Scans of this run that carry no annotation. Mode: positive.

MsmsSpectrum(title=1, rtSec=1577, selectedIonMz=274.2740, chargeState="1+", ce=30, mz_values=[51.2651,107.9667,149.5579,161.7194,194.4991,209.3576,259.7235,274.2738], intensity_values=[19,29,23,25,22,23,23,100])

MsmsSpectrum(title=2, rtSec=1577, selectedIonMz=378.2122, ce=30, mz_values=[51.9149,62.0390,127.1702,222.1862,225.2826,301.1710], intensity_values=[89,78,100,77,80,83])

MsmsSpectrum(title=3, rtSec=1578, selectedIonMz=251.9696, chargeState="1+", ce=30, mz_values=[51.4087,54.5645,99.6665,102.1276,103.6258], intensity_values=[28,36,29,100,29])

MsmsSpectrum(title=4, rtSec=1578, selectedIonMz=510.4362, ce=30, mz_values=[72.9555,93.8949,442.9723,463.4927], intensity_values=[87,100,92,95])

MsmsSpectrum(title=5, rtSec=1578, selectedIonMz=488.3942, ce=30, mz_values=[88.1119,381.2249,419.2699,448.4861], intensity_values=[100,60,55,47])

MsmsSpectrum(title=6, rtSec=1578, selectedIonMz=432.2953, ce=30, mz_values=[88.1119,104.9923,186.9959,243.3013,280.0789], intensity_values=[100,70,75,32,37])

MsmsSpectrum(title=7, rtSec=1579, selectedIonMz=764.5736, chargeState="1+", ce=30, mz_values=[102.1273,149.8264,151.0643,153.0361,286.6897,346.9374,424.3187], intensity_values=[100,13,13,12,13,15,15])

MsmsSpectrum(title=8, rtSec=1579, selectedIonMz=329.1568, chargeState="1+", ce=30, mz_values=[57.2160,78.6010,170.8083], intensity_values=[71,100,70])

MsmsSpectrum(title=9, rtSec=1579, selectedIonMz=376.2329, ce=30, mz_values=[80.0650,81.0534,88.1117], intensity_values=[83,80,100])

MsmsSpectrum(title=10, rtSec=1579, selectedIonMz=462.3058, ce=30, mz_values=[57.4542,67.8207,88.1122], intensity_values=[51,63,100])

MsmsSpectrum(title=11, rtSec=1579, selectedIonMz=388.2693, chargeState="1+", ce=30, mz_values=[83.5012,85.8079,88.1121,112.1937,138.7420,192.6953,310.0670,333.8488], intensity_values=[28,29,100,35,28,26,35,35])

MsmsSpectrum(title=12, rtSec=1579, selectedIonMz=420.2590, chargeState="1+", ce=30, mz_values=[50.3652,61.4883,104.9922,187.7325,192.5634,200.2042], intensity_values=[90,86,100,83,86,95])

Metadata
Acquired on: Thermo Orbitrap ID-X Tribrid
Method: positive mode lipidomics, C18
Run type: pooled QC
Sample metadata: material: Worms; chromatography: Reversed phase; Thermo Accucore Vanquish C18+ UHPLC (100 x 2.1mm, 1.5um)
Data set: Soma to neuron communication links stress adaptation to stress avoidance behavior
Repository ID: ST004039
